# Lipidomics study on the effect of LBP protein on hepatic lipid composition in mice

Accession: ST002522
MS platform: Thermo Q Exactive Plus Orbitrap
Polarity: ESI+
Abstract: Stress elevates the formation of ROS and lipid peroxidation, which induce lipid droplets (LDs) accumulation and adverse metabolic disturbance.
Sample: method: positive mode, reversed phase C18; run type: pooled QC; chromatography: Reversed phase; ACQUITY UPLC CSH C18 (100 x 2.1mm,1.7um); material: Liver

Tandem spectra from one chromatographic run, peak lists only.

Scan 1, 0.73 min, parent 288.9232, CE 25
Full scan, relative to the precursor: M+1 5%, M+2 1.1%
90.9776:1.000
220.9355:0.566

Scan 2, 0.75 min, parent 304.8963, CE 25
90.9777:1.000
106.9519:0.104
120.0244:0.059
127.9462:0.061
222.9021:0.070
229.9345:0.087
234.1040:0.059
236.9099:0.087
285.6841:0.060

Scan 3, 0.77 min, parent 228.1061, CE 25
90.9776:0.075
95.0863:0.079
104.9342:0.033
109.1023:0.067
168.9655:0.042
175.1490:0.060
186.0591:0.043
210.1514:0.041
228.1061:1.000

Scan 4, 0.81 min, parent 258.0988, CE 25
198.1495:0.031
223.1695:0.057
229.8484:0.033
230.2477:0.040
258.0971:1.000

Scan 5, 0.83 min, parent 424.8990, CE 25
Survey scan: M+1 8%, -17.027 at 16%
80.9480:0.057
90.9775:0.607
110.9235:0.041
133.0864:0.079
158.9651:0.046
164.9207:0.052
220.9353:1.000
288.9229:0.548
356.8485:0.086
374.8604:0.086

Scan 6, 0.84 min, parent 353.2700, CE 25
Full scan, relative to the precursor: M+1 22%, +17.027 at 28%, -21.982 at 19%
81.0706:0.634
90.9771:0.638
95.0865:0.644
109.1016:0.755
121.1017:0.663
135.1172:0.493
261.2220:0.417
279.2326:0.685
306.9084:0.632
353.2648:1.000

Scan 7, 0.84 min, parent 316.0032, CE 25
140.3736:0.589
197.2701:0.556
232.9284:1.000
290.9219:0.600

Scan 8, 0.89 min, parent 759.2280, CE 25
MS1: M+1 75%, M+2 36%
167.0561:0.283
239.0963:0.296
299.0628:1.000
300.0641:0.537
321.0509:0.236
359.0293:0.410
360.0312:0.337
415.0369:0.292
483.1050:0.487
603.1069:0.223

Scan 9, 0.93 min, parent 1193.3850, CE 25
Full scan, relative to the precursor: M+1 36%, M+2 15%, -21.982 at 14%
527.1597:0.070
689.2143:1.000

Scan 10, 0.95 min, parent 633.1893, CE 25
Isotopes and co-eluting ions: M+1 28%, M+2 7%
159.0284:0.645
291.0710:1.000
365.1067:0.271

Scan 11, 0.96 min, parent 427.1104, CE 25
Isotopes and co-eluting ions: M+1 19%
159.0285:1.000
291.0712:0.712

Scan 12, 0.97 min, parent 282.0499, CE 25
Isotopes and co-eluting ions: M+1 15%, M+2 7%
104.1078:0.081
136.0624:0.210
150.0782:1.000
179.1162:0.089
222.1234:0.050
222.1476:0.165
223.0244:0.234
247.2428:0.042
265.2533:0.052
282.0500:0.863

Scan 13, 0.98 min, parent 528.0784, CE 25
185.9607:1.000
201.9346:0.043
348.0983:0.053
366.1113:0.048

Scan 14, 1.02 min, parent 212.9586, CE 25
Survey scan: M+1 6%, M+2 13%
121.1019:0.029
124.0766:0.056
152.1075:0.026
153.1030:0.621
177.0918:0.070
195.1028:0.032
195.1508:0.205
196.1707:0.032
212.9586:1.000

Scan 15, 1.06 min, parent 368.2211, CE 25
101.0608:0.354
169.9869:0.491
185.9632:0.327
265.1705:1.000

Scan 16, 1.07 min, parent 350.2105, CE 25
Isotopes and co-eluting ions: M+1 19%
110.9261:0.049
115.9183:0.057
171.1209:0.196
201.9343:0.052
244.2286:0.090
275.1179:0.051
280.0431:0.060
350.2133:1.000

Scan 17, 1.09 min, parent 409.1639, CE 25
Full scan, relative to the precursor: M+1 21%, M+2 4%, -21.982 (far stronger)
102.2867:0.013
409.1635:1.000

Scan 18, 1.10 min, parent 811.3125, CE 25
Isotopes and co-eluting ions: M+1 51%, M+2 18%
425.1378:1.000

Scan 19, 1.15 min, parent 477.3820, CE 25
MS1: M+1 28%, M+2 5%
102.1286:1.000

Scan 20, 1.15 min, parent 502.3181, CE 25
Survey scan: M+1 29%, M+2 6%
88.1130:1.000

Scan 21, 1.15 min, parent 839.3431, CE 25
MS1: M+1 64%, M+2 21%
425.1378:0.311
453.1691:1.000

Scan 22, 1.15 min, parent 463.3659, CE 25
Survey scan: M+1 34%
88.1130:1.000

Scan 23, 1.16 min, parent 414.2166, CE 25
103.5499:0.012
414.2169:1.000

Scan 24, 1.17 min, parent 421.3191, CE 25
376.2609:1.000
421.3202:0.044

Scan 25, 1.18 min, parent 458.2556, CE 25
119.0863:1.000
129.0554:0.050
135.0811:0.229
281.1402:0.044
415.2136:0.046

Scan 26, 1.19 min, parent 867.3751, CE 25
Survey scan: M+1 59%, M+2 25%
453.1693:1.000

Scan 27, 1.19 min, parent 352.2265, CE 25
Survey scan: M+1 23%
110.9264:0.046
249.1938:0.052
307.2640:0.043
352.2227:1.000

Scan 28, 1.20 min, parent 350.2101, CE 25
75.6475:0.055
126.2220:0.046
171.1207:0.138
229.9361:0.098
301.5490:0.067
350.2095:1.000

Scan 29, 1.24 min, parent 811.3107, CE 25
184.0747:0.064
228.4683:0.084
301.5345:0.048
425.1374:1.000

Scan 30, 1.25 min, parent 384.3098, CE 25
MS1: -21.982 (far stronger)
81.0706:0.008
96.0732:0.011
96.0810:0.009
185.9596:0.010
384.3070:1.000

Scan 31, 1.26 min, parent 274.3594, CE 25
88.0765:0.389
106.0870:0.622
256.2644:1.000

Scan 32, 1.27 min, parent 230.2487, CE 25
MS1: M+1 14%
212.2381:0.025
230.2487:1.000

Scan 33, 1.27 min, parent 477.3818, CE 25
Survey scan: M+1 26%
102.1285:1.000

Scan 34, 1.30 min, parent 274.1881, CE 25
88.0763:0.378
106.0871:0.560
256.2647:1.000

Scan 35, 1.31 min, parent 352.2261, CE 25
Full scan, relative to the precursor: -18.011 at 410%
93.8641:0.094
123.9250:0.068
168.0848:0.072
228.0375:0.180
335.2948:0.094
352.2226:1.000

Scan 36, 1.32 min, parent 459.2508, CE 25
97.9018:0.070
119.0864:1.000
120.0901:0.096
135.0813:0.250
415.2130:0.117
459.2463:0.118

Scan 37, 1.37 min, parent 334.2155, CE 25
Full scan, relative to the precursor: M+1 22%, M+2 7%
204.0369:0.633
228.8712:1.000
310.3392:0.651

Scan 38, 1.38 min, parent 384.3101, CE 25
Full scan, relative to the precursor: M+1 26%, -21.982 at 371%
81.0709:1.000
95.0867:0.374
96.0747:0.516
96.0808:0.673
99.0449:0.640
185.9611:0.880
228.9371:0.364
236.8809:0.347
273.1378:0.351
373.0724:0.361

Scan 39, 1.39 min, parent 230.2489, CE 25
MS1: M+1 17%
212.2380:0.024
230.2489:1.000

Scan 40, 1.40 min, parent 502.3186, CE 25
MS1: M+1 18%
88.1130:1.000
119.0863:0.046
229.1445:0.043
313.2753:0.062
467.3752:0.071

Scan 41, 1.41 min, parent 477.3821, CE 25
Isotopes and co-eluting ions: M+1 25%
102.1286:1.000

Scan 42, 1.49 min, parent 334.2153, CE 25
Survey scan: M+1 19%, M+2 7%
109.9358:0.041
226.9518:0.126
228.2329:0.043
236.2826:0.042
322.9966:0.043
334.2118:1.000

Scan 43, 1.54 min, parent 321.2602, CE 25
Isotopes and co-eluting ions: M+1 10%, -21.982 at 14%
79.0777:0.015
110.9323:0.013
122.9253:0.045
219.1751:0.056
228.9470:0.024
321.2605:1.000

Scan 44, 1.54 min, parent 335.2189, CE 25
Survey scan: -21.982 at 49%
90.9775:0.221
95.0868:0.181
109.1013:0.195
204.0172:0.131
335.2193:1.000

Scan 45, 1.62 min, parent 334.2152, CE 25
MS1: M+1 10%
76.8892:0.097
168.0290:0.096
229.1859:0.199
334.2106:1.000

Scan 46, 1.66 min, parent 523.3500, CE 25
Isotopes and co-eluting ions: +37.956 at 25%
86.0973:0.050
104.1078:0.042
162.9564:0.136
184.0742:1.000
185.0777:0.546
186.0786:0.641
187.0821:0.149
523.3516:0.097

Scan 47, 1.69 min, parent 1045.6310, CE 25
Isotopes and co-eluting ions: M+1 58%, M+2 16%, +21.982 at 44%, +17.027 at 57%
86.0975:0.049
104.1077:0.140
146.9825:0.047
184.0742:1.000
483.2511:0.044
484.2533:0.043
520.3426:0.142
542.3214:0.050
543.3287:0.066
544.3408:0.225

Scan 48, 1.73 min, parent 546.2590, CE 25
184.0741:1.000
185.0776:0.083
186.0785:0.053
546.2579:0.068

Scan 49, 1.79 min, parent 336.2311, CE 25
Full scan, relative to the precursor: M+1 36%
75.6046:0.394
79.0959:0.358
110.2181:0.408
137.4178:0.430
137.7562:0.357
174.7242:0.345
227.5379:1.000
301.5448:0.767

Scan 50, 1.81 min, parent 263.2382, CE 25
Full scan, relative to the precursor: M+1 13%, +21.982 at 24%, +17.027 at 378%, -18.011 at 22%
81.0707:0.258
95.0864:0.242
109.1021:0.198
121.1022:0.126
123.1176:0.171
135.1177:0.088
149.1337:0.091
161.1333:0.086
245.2278:0.422
263.2376:1.000

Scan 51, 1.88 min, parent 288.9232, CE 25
90.9776:1.000
220.9356:0.575

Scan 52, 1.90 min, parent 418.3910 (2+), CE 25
98.2593:0.009
104.5937:0.017
110.9267:0.009
228.8441:0.012
301.5445:0.013
312.3270:0.026
356.3532:0.054
418.3906:1.000
505.7935:0.009
680.7383:0.008

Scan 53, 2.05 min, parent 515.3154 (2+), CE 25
86.0972:0.062
104.1078:1.000
313.2749:0.068
478.3322:0.163
485.7789:0.165
515.3153:0.604
534.2885:0.049
926.5234:0.096

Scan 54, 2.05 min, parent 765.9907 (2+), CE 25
86.0974:0.071
104.1079:0.818
146.9825:0.043
459.2500:0.763
518.3240:1.000
1013.6525:0.084

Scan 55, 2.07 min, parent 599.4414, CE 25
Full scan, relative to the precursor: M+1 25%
104.1079:1.000
184.0742:0.057

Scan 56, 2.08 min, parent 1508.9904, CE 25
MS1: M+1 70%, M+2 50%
86.0974:0.075
104.1079:0.851
459.2501:0.521
510.3577:0.042
518.3240:1.000
1013.6587:0.316

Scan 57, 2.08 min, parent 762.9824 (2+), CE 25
86.0973:0.044
104.1079:1.000
184.0746:0.092
478.3316:0.064
515.3154:0.219
762.9814:0.197
926.5228:0.108
1421.8464:0.049

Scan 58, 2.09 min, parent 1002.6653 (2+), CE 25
86.0973:0.052
104.1079:1.000
184.0741:0.138
478.3338:0.072
496.3415:0.178
510.3581:0.060
518.3221:0.046
1002.6629:0.307

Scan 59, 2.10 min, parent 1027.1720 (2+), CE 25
86.0973:0.086
104.1079:1.000
459.2501:0.492
460.2530:0.075
485.2662:0.181
518.3237:0.887
519.3271:0.144
544.3395:0.298
1013.6572:0.097
1039.6769:0.124

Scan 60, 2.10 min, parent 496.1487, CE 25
86.0974:0.047
104.1078:0.716
184.0741:1.000
478.3314:0.158
